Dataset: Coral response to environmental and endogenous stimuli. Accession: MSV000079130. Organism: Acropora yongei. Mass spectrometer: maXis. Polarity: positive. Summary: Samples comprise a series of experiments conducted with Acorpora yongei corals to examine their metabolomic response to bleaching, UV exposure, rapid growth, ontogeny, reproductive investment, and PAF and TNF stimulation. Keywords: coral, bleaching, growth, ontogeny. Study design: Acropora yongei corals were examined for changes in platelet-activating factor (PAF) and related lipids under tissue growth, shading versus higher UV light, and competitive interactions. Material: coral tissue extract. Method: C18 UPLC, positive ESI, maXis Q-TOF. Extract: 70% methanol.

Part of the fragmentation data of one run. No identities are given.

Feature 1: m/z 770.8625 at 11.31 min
       m/z   Relative
   226.951      100.0
   430.914       50.2
   362.928       32.8
   158.965       21.6
   294.940       15.9
   498.901        9.4
   363.916        7.5
   227.953        6.5
   431.924        6.1
   296.944        5.6

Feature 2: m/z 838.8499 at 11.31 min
       m/z   Relative
   226.950      100.0
   362.927       98.6
   430.912       81.9
   294.941       29.8
   498.905       27.3
   566.889       16.1
   431.922       14.5
   635.882       14.1
   499.929       12.2
   363.930       10.8

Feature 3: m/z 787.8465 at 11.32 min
       m/z   Relative
   226.951      100.0
   158.966       60.7
   362.929       49.2
   514.891       45.6
   447.906       31.7
   721.585       25.1
   378.911       23.4
   379.126       22.1
   430.923       21.8
   270.983       21.4

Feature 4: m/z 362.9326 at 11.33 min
       m/z   Relative
   158.965      100.0
   179.145       57.6
    90.976       54.4
   226.951       54.4
   226.014       43.7
   159.971       37.3
   135.104       36.1
   190.087       33.6
   268.296       33.6
   360.358       31.6

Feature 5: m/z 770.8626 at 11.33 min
       m/z   Relative
   226.952      100.0
   362.928       53.3
   430.915       28.5
   294.943       18.8
   363.928        9.0
   227.952        8.2
   431.917        7.1
   566.898        5.7
   432.912        5.3
   255.942        5.2

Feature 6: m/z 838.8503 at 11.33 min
       m/z   Relative
   430.916      100.0
   226.952       76.3
   362.926       75.8
   566.897       33.3
   158.966       32.6
   498.902       31.6
   294.941       19.6
   431.916       16.3
   363.929       13.5
   338.120       10.9

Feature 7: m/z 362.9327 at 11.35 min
       m/z   Relative
   158.966      100.0
   226.954       49.4
    90.980       38.0
   149.024       18.4
   165.140       18.4
   185.021       17.3
   344.234       16.8
   230.059       16.5
   268.282       16.5
   179.142       14.8

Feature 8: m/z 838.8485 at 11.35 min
       m/z   Relative
   430.918      100.0
   226.954       60.4
   362.929       57.1
   498.904       43.5
   294.939       19.4
   158.966       16.3
   566.896       15.4
   431.920       10.8
   490.973        9.5
   174.084        8.5

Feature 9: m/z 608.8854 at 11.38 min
       m/z   Relative
   200.952      100.0
   336.925       32.4
   135.002       24.4
   201.959       18.5
   379.916       15.9
   270.980       15.1
   226.956       14.1
   265.961       11.6
   239.195        9.3
   163.077        9.1

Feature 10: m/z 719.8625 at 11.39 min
       m/z   Relative
   226.954      100.0
   244.980       31.6
   158.963       31.0
   242.925       29.2
   308.919       23.9
   228.962       23.3
   496.333       22.7
   310.928       19.3
   404.920       19.3
   200.958       19.0

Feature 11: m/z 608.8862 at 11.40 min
       m/z   Relative
   200.953      100.0
   129.988       21.0
   270.984       16.0
   158.967       14.8
   226.952       12.4
   336.930       10.7
   232.065        9.4
   265.960        8.3
   380.870        8.2
   404.966        8.2

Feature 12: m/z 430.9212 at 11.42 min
       m/z   Relative
   158.965      100.0
   226.950       52.2
   311.295       15.8
   305.186       10.7
   158.996        9.9
   312.296        9.9
   221.116        9.7
    90.978        9.6
   227.956        9.4
   286.122        8.1

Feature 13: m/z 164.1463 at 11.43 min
       m/z   Relative
   135.105      100.0
   134.097       56.9
   148.113       24.0
   120.085       22.3
   149.120       16.1
   136.109       12.2
    87.897        9.8
   133.076        9.4
   121.077        8.8
   162.090        8.3

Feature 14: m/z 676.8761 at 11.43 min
       m/z   Relative
   200.953      100.0
   336.927       53.7
   158.965       30.9
   270.981       26.3
   226.956       23.6
   132.989       22.7
   404.914       22.5
   430.905       18.8
   366.904       15.7
   420.910       15.5

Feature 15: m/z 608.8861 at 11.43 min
       m/z   Relative
   200.951      100.0
   336.928       65.3
   226.951       30.9
   472.900       24.7
   270.978       22.0
   404.918       19.7
   158.964       14.4
   446.915       14.4
   337.933       13.7
   322.128       12.3

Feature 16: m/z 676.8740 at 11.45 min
       m/z   Relative
   336.929      100.0
   404.915       69.5
   200.951       63.0
   226.951       46.7
   472.906       41.2
   362.928       32.9
   265.953       30.4
   270.983       30.4
   158.966       26.3
   221.110       23.5

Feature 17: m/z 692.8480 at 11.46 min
       m/z   Relative
   226.952      100.0
   216.926       38.5
   200.954       33.2
   362.925       31.7
   420.893       28.9
   367.909       25.5
   689.535       21.2
   413.302       19.7
   472.908       19.7
   227.953       17.2

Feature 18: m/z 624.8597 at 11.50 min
       m/z   Relative
   226.954      100.0
   158.966       39.5
   216.924       32.1
   200.955       28.9
   434.893       16.4
   342.909       16.2
   554.415       15.2
   218.915       13.7
   135.008       13.5
   239.124       13.2

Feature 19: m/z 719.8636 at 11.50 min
       m/z   Relative
   226.951      100.0
   158.967       41.1
   243.948       28.3
   244.984       28.1
   362.935       27.5
   135.005       26.3
   282.976       22.4
   330.888       21.0
   200.956       18.7
   253.110       18.4

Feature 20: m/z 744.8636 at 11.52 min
       m/z   Relative
   472.905      100.0
   404.917       80.5
   226.952       72.2
   608.880       72.2
   540.889       47.0
   469.925       39.3
   498.897       37.3
   336.925       36.9
   265.965       32.9
   566.896       24.8

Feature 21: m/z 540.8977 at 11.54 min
       m/z   Relative
   200.954      100.0
   226.955       24.0
   158.966       22.8
   336.926       18.8
   270.972       17.9
   135.003       16.3
   209.111       13.3
   294.938       13.0
   335.100       13.0
   386.185       12.6

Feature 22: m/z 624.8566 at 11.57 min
       m/z   Relative
   226.952      100.0
   216.922       49.0
   158.965       38.8
   352.889       21.4
   203.086       20.2
   200.951       17.6
   284.988       14.5
   434.896       14.3
   420.896       13.6
   404.913       13.3

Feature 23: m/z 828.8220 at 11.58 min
       m/z   Relative
   226.954      100.0
   362.923       39.9
   488.864       20.7
   200.962       18.3
   540.875       18.3
   499.893       16.9
   472.910       16.6
   549.449       16.6
   558.070       16.6
   243.945       16.3

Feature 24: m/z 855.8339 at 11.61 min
       m/z   Relative
   226.952      100.0
   447.902       26.8
   446.897       26.0
   362.928       24.7
   665.857       17.7
   514.895       17.2
   216.922       16.4
   430.912       15.9
   498.906       15.4
   703.852       15.1

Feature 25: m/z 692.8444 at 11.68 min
       m/z   Relative
   226.951      100.0
   216.923       43.7
   200.951       32.8
   366.912       32.1
   352.896       19.8
   294.936       18.6
   354.902       17.9
   218.919       17.4
   430.905       15.8
   236.135       15.1

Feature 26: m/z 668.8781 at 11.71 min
       m/z   Relative
   226.952      100.0
   430.914       57.1
   362.932       39.8
   498.905       39.5
   200.952       35.2
   434.882       27.0
   294.939       25.6
   283.281       24.4
   158.961       23.6
   227.959       18.8

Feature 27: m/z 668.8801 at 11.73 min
       m/z   Relative
   226.953      100.0
   158.965       58.3
   430.921       44.7
   394.884       35.8
   566.891       31.9
   362.925       27.8
   634.861       23.6
   404.914       17.5
   351.904       17.2
   493.210       16.9

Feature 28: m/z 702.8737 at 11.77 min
       m/z   Relative
   226.952      100.0
   362.928       35.6
   294.939       18.3
   430.915       17.6
   158.964       11.2
   363.932        7.9
   228.957        7.6
   498.900        6.3
   364.925        5.7
   227.958        3.7

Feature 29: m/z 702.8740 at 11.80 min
       m/z   Relative
   226.953      100.0
   362.930       23.0
   294.938       14.0
   430.920       11.3
   158.965        6.7
   227.957        5.1
   304.975        3.4
   387.128        3.1
   346.167        3.0
   333.165        2.8

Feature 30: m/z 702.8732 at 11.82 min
       m/z   Relative
   226.953      100.0
   362.928       29.5
   158.964       19.0
   430.915       12.2
   294.940       11.2
   200.954        6.1
   159.969        5.2
   227.961        3.5
   431.927        3.2
   363.922        3.1

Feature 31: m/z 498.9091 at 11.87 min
       m/z   Relative
   158.964      100.0
   226.952       66.0
   230.928       16.2
   159.967       10.5
   366.916        7.0
    90.974        6.1
   265.102        5.6
   370.197        5.6
   116.054        5.4
   123.102        5.1

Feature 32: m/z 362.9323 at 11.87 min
       m/z   Relative
   158.964      100.0
   226.952       43.9
   179.143       26.7
   361.208       15.0
   227.959       14.7
   293.136       14.7
   221.187       13.7
   229.018       13.7
    90.976       12.7
   230.059       12.7

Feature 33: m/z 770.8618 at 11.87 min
       m/z   Relative
   226.952      100.0
   362.928       71.8
   430.918       43.0
   294.941       29.3
   158.965       13.4
   363.925       13.3
   413.269        9.2
    90.984        8.7
   227.956        8.0
   108.081        7.3

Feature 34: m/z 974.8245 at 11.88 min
       m/z   Relative
   430.915      100.0
   498.904       97.6
   226.954       76.9
   566.893       72.9
   309.130       56.6
   702.866       55.0
   634.875       51.3
   362.926       31.4
   685.458       27.1
   311.939       18.9

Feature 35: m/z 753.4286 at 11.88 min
       m/z   Relative
   685.437      100.0
   686.440       43.0
   687.445       22.3
   711.371       17.1
   226.956       16.0
   200.955       14.2
   265.963       14.1
   586.298       10.1
   712.384        9.8
   709.377        7.7

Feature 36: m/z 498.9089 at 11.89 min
       m/z   Relative
   158.965      100.0
   226.952       85.7
    90.977       15.5
   227.954       13.0
   142.967        9.5
   123.042        9.4
   497.409        9.2
   317.983        8.4
   296.018        7.9
   298.908        7.8

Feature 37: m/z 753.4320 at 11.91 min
       m/z   Relative
   685.437      100.0
   686.441       64.0
   226.954       58.0
   711.375       30.2
   710.374       26.6
   709.364       20.8
   687.436       16.5
   362.931       16.3
   472.902       15.4
   643.442       15.4

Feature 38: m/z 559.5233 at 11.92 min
       m/z   Relative
   559.518      100.0
   226.949       83.0
   230.928       32.7
   216.926       32.4
   158.971       31.2
   132.989       21.3
   213.078       19.1
   308.872       18.5
   362.984       18.2
   357.150       17.6

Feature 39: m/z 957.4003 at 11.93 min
       m/z   Relative
   226.953      100.0
   294.938       27.7
   430.903       26.0
   362.925       21.6
   231.062       17.4
   571.897       13.9
   410.188       13.1
   195.094       12.9
   352.897       12.7
   570.888       12.4

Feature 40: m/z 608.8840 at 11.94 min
       m/z   Relative
   226.953      100.0
   200.952       80.2
   404.918       75.7
   336.929       72.9
   270.981       43.5
   265.969       30.4
   472.900       25.5
   268.949       23.7
   294.948       21.9
   406.946       21.0

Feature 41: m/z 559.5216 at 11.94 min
       m/z   Relative
   559.519      100.0
   158.963       64.2
   216.924       62.0
   226.950       49.7
   218.922       48.7
   298.917       20.1
   251.081       19.2
   423.291       19.2
   270.968       18.6
   265.969       17.9

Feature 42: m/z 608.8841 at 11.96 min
       m/z   Relative
   200.955      100.0
   336.928       79.3
   404.916       43.5
   226.953       37.2
   270.976       36.5
   472.911       21.3
   582.876       18.9
   430.912       15.0
   191.027       13.1
   337.932       13.1

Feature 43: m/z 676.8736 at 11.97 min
       m/z   Relative
   336.930      100.0
   226.952       65.8
   472.902       64.0
   404.916       63.1
   200.951       50.9
   540.894       43.6
   265.963       26.6
   406.950       26.0
   469.938       17.8
   140.961       17.5

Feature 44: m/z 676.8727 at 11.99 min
       m/z   Relative
   336.931      100.0
   472.901       66.9
   404.917       64.6
   226.952       53.2
   265.964       46.9
   200.954       38.4
   362.922       31.8
   430.919       27.0
   135.002       24.3
   244.166       24.0

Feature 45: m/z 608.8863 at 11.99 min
       m/z   Relative
   200.954      100.0
   226.951       17.0
   201.953       13.5
   336.926       11.7
   270.985       10.0
   310.922        7.9
   447.237        7.8
    90.986        7.2
   362.932        6.7
   606.420        6.6

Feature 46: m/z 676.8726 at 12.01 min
       m/z   Relative
   336.927      100.0
   200.955       52.5
   404.911       44.4
   540.896       37.9
   226.947       27.7
   362.920       24.8
   265.964       24.3
   472.904       23.2
   107.967       18.0
   363.281       18.0

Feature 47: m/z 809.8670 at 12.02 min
       m/z   Relative
   150.129      100.0
   226.954       43.6
   401.933       25.3
   200.952       21.5
   404.916       18.1
   336.934       15.1
   436.083       13.6
   437.177       13.4
   135.105       12.5
   186.065       12.5

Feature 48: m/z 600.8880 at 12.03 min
       m/z   Relative
   226.952      100.0
   158.963       38.8
   430.914       28.9
   336.923       23.9
   362.927       20.2
   298.937       18.7
   566.879       17.4
   294.941       15.6
   209.953       13.7
   465.204       13.2

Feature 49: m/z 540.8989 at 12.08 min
       m/z   Relative
   200.953      100.0
   226.953       27.7
   129.988       25.9
   135.007       18.2
   270.982       17.9
    90.979       17.6
   282.314       16.4
   265.962       15.5
   539.294       14.6
   158.961       14.0

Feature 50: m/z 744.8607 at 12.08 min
       m/z   Relative
   226.953      100.0
   472.902       78.9
   540.895       53.8
   404.920       53.4
   430.915       41.5
   336.924       29.2
   605.916       22.8
   538.939       22.1
   134.995       21.1
   469.910       19.0

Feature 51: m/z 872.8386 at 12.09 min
       m/z   Relative
   226.952      100.0
   430.917       43.3
   498.908       31.3
   610.931       18.7
   464.894       16.6
   200.956       16.0
   294.945       16.0
   381.304       16.0
   431.891       16.0
   734.793       15.6

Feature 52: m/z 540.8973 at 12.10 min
       m/z   Relative
   200.954      100.0
   226.954       37.7
   135.004       26.2
   158.964       13.7
   132.968       13.1
   378.904       13.1
   538.591       11.8
   266.966       10.5
   539.351       10.4
   496.212       10.0

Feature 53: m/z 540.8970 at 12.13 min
       m/z   Relative
   200.954      100.0
   135.003       23.9
   226.954       23.6
   201.953       23.3
   158.966       22.5
   197.976       18.6
   471.295       18.6
   270.974       16.2
   129.988       15.1
   398.024       14.6

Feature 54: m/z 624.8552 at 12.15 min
       m/z   Relative
   226.953      100.0
   158.967       61.4
   216.923       60.0
   336.921       31.9
   200.953       28.4
   227.963       21.9
   404.922       18.7
   505.337       17.8
   556.841       16.7
   265.963       16.1

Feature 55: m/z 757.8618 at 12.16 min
       m/z   Relative
   226.952      100.0
   158.965       62.5
   488.871       56.7
   556.860       28.0
   362.928       26.4
   498.907       24.8
   710.862       24.8
   420.891       23.4
   216.920       22.5
   336.928       22.5

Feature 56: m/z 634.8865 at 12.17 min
       m/z   Relative
   226.953      100.0
   362.929       17.9
   158.964       16.3
   227.955       10.2
   294.941        5.2
   430.910        3.4
   232.092        3.0
   522.153        2.8
   435.880        2.1
   347.176        2.1

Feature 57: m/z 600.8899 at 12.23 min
       m/z   Relative
   226.952      100.0
   150.128       39.4
   158.964       29.7
   200.955       29.4
   362.934       29.4
   156.985       17.6
   259.972       17.6
   237.112       17.1
   262.956       15.7
   365.226       15.2

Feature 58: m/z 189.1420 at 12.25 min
       m/z   Relative
   134.099      100.0
   149.119       31.2
   160.116       24.9
   148.115       21.4
   106.063       20.8
   141.051       20.8
   135.099       20.5
   175.135       18.9
   150.127       16.1
   147.109       15.8

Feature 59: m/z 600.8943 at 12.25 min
       m/z   Relative
   226.954      100.0
   158.964       54.5
   430.915       46.9
   362.928       37.1
   566.892       29.9
   150.132       29.0
   434.902       22.3
   395.119       21.7
   294.936       21.2
   466.309       19.7

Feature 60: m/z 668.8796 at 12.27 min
       m/z   Relative
   226.953      100.0
   362.925       33.6
   430.913       30.9
   498.913       19.7
   294.944       19.1
   216.925       18.0
   554.012       17.2
   336.924       16.7
   605.904       15.6
   623.454       15.0

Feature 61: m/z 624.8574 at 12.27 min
       m/z   Relative
   226.949      100.0
   158.965       37.3
   216.922       33.2
   352.906       17.9
   217.080       17.7
   502.900       17.7
   623.340       17.7
   621.285       15.3
    90.977       14.2
   428.919       13.8

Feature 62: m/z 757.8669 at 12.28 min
       m/z   Relative
   226.952      100.0
   294.945       34.7
   488.882       31.2
   362.930       26.8
   540.893       26.5
   158.966       24.4
   430.922       22.1
   556.858       18.5
   489.906       17.9
   404.926       17.7

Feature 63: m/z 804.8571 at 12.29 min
       m/z   Relative
   226.952      100.0
   362.932       52.3
   634.877       34.5
   430.920       28.1
   430.915       27.5
   598.855       23.9
   566.884       23.2
   200.950       19.0
   227.956       18.0
   431.940       15.9

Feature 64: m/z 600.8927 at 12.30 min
       m/z   Relative
   226.954      100.0
   362.928       35.8
   430.915       34.6
   265.965       20.6
   498.899       20.3
   326.898       18.5
   158.971       16.5
   227.954       15.0
   327.144       15.0
   432.935       14.8

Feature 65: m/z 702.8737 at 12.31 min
       m/z   Relative
   226.952      100.0
   362.926       31.3
   294.938       19.4
   430.914       13.0
   158.964       10.7
   227.954        6.9
   502.869        3.6
   432.921        3.3
   603.138        3.2
   296.944        3.1

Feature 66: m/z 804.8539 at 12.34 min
       m/z   Relative
   226.952      100.0
   430.917       51.8
   362.924       43.1
   770.846       29.8
   566.895       26.8
   702.856       26.2
   420.771       22.0
   634.897       19.3
   604.850       18.4
   396.884       16.3

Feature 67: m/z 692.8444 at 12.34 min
       m/z   Relative
   226.952      100.0
   362.923       70.1
   352.893       41.9
   200.951       36.6
   216.923       28.7
   158.965       28.4
   336.937       28.1
   227.955       25.5
   420.889       24.3
   554.465       18.5

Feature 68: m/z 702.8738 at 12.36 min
       m/z   Relative
   226.952      100.0
   362.928       29.2
   294.939       14.9
   158.963        9.1
   430.917        8.9
   227.957        6.0
   200.950        3.0
   363.924        3.0
   422.880        2.9
   431.919        2.9

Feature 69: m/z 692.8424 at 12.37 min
       m/z   Relative
   226.953      100.0
   158.963       34.4
   420.884       23.9
   200.951       17.6
   216.917       17.0
   352.887       17.0
   623.532       14.3
   136.833       14.1
   511.150       13.9
   383.311       12.6

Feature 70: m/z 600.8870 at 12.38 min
       m/z   Relative
   226.952      100.0
   362.929       79.1
   430.914       61.7
   498.907       45.0
   158.964       33.1
   330.906       23.2
   598.402       20.3
   327.007       19.0
   394.886       18.3
   466.879       17.7

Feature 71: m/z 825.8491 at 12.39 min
       m/z   Relative
   226.953      100.0
   362.929       39.6
   566.902       30.5
   135.002       17.4
   475.936       16.8
   498.895       16.8
   472.897       16.5
   634.869       15.9
   488.878       15.6
   683.000       15.6

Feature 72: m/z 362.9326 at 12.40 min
       m/z   Relative
   158.965      100.0
   226.952       64.2
    90.978       62.5
   230.063       30.7
   123.087       25.2
   228.032       19.1
   179.145       17.7
   271.092       17.1
   148.980       16.4
   284.099       16.4

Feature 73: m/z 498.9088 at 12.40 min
       m/z   Relative
   158.965      100.0
   226.952       66.5
   298.925       10.1
   291.157        8.3
    90.978        7.2
   497.327        5.0
   162.942        4.4
   128.148        4.2
   159.969        4.1
   161.030        4.0

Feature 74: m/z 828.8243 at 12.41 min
       m/z   Relative
   226.952      100.0
   362.926       63.4
   498.912       49.5
   352.905       35.1
   404.932       31.7
   420.884       27.1
   430.919       24.0
   123.043       21.9
   543.824       20.9
   293.174       19.7

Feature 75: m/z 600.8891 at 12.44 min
       m/z   Relative
   226.952      100.0
   362.926       49.4
   294.939       37.4
   158.964       30.9
   430.912       30.9
   465.214       22.5
   489.880       20.8
   336.930       18.0
   295.954       17.4
   599.212       16.3

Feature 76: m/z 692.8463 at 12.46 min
       m/z   Relative
   226.953      100.0
   216.925       93.0
   352.899       39.6
   227.958       29.7
   336.927       29.4
   200.952       29.1
   420.887       25.9
   379.918       22.7
   422.886       21.7
   423.098       21.1

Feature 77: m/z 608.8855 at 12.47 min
       m/z   Relative
   200.953      100.0
   226.952       74.7
   336.929       67.4
   404.919       51.1
   270.975       49.7
   606.395       34.5
   469.943       26.9
   158.965       25.3
   472.907       25.3
   473.906       25.3

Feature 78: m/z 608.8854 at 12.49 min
       m/z   Relative
   336.930      100.0
   200.955       85.2
   226.953       49.5
   404.915       48.9
   265.964       43.8
   270.981       35.2
   337.930       19.1
   405.928       18.8
   145.122       16.1
   197.978       15.2

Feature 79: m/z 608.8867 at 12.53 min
       m/z   Relative
   200.953      100.0
   135.003       40.7
   226.953       40.1
   265.974       22.9
   158.966       20.3
   129.989       18.1
   270.979       17.1
   607.341       13.0
   336.932       12.8
   362.944       11.7

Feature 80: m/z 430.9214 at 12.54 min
       m/z   Relative
   158.965      100.0
   226.952       29.3
    90.978       11.6
   311.297        6.4
    91.983        5.8
   429.179        5.3
   429.318        5.2
   241.110        5.1
   428.321        4.5
   227.951        4.3

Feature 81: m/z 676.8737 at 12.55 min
       m/z   Relative
   404.917      100.0
   336.929       68.1
   472.910       59.2
   200.952       28.1
   226.953       27.8
   362.929       26.8
   540.895       26.2
   270.978       25.2
   430.911       22.9
   130.997       18.7

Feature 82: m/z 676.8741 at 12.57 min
       m/z   Relative
   336.933      100.0
   404.920       61.2
   472.902       35.6
   430.915       26.0
   582.872       23.6
   226.953       23.2
   270.981       22.7
   401.944       22.3
   200.956       20.6
   265.964       16.1

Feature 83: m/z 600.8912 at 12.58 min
       m/z   Relative
   226.952      100.0
   430.913       34.0
   158.963       33.5
   362.927       32.5
   498.904       28.6
   394.886       21.8
   294.941       19.9
   326.894       16.6
   513.277       14.8
   533.142       14.5

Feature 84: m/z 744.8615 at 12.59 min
       m/z   Relative
   226.952      100.0
   472.904       81.0
   336.930       51.3
   469.921       50.3
   404.920       40.7
   430.907       31.3
   540.896       28.3
   608.867       26.0
   362.927       24.3
   541.902       22.7

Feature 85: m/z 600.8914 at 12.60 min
       m/z   Relative
   226.952      100.0
   362.933       68.2
   430.915       61.8
   158.964       33.1
   326.899       30.9
   434.896       25.8
   227.947       21.3
   329.235       20.4
   462.362       19.8
   347.175       19.4

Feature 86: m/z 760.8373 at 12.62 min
       m/z   Relative
   226.952      100.0
   336.923       31.5
   502.869       26.9
   158.963       26.3
   200.955       26.0
   355.171       22.0
   420.882       20.8
   352.899       19.9
   171.097       18.5
   338.981       18.5

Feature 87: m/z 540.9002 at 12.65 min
       m/z   Relative
   200.953      100.0
   158.966       27.5
   226.954       26.9
   336.928       15.4
   181.977       12.0
   135.001       11.4
   198.986       11.4
   407.295       11.4
   107.971       11.2
   129.989       10.8

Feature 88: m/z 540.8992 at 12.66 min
       m/z   Relative
   200.952      100.0
   336.929       15.6
   226.954       15.0
   270.973       14.6
   446.019       14.0
   197.973       11.9
   500.255       11.9
   538.862       11.9
   255.123       11.5
   347.092       11.3

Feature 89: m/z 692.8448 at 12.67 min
       m/z   Relative
   226.951      100.0
   216.923       72.3
   352.885       27.2
   158.967       22.7
   638.855       17.3
   135.004       16.8
   270.007       16.8
   313.163       16.3
   474.932       15.7
   249.185       14.7

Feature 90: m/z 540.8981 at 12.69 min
       m/z   Relative
   200.951      100.0
   134.999       53.8
   226.953       29.6
   129.987       27.7
   198.957       18.3
   202.956       16.9
   270.975       16.1
   539.283       16.1
   158.966       15.3
   269.207       14.2

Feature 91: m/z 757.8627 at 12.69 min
       m/z   Relative
   226.954      100.0
   362.935       32.3
   352.892       23.5
   486.912       22.7
   744.842       20.5
   689.521       18.6
   420.888       18.3
   488.882       17.2
   198.954       16.9
   556.866       16.9

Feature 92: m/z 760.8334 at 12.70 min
       m/z   Relative
   226.951      100.0
   352.895       35.0
   420.882       33.7
   200.953       31.0
   608.874       19.8
   430.915       19.0
   228.953       18.2
   294.933       17.2
   472.903       16.7
   465.224       16.5

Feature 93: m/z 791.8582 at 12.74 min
       m/z   Relative
   226.952      100.0
   362.923       41.4
   158.963       25.0
   430.915       22.8
   498.905       21.9
   336.929       20.7
   228.949       18.5
   294.934       17.9
   379.196       17.9
   789.522       17.6

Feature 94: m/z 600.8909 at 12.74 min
       m/z   Relative
   226.951      100.0
   430.914       36.0
   362.929       24.8
   158.965       13.6
   564.350        9.4
   326.892        8.8
   339.028        8.7
   329.241        8.5
   327.007        8.4
   298.922        8.2

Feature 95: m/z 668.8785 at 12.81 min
       m/z   Relative
   226.951      100.0
   362.927       76.4
   158.964       52.7
   430.916       45.9
   498.910       42.8
   566.891       42.5
   294.941       33.9
   147.966       24.3
   463.878       22.9
   462.862       21.2

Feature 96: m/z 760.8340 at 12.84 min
       m/z   Relative
   226.952      100.0
   352.898       54.2
   404.914       53.9
   362.930       41.8
   472.914       33.4
   216.921       33.1
   336.927       31.1
   420.890       29.8
   498.895       25.4
   200.952       24.4

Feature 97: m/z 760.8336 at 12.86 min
       m/z   Relative
   226.952      100.0
   294.933       37.4
   158.963       28.0
   430.908       25.5
   421.893       24.5
   200.951       23.9
   354.891       22.6
   420.886       22.0
   422.884       19.5
   132.986       19.2

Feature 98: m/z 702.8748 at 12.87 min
       m/z   Relative
   226.952      100.0
   362.928       28.5
   430.915       18.6
   294.940       15.1
   158.963        9.8
   431.923        4.4
   294.978        3.9
   295.936        3.6
   385.273        3.5
   228.963        3.2

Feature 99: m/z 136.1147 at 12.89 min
       m/z   Relative
   121.089      100.0
   136.113       61.0
   120.082       47.7
   106.066       25.4
   134.099       24.5
   122.092       17.9
   119.072        6.7
    95.090        6.3
   107.076        4.7
   133.088        4.4

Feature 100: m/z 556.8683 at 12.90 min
       m/z   Relative
   226.951      100.0
   158.964       45.7
   216.920       22.2
   366.889       18.7
   339.961       18.4
   135.056       17.8
   161.018       15.7
   554.379       15.7
   231.099       15.1
   554.870       15.1
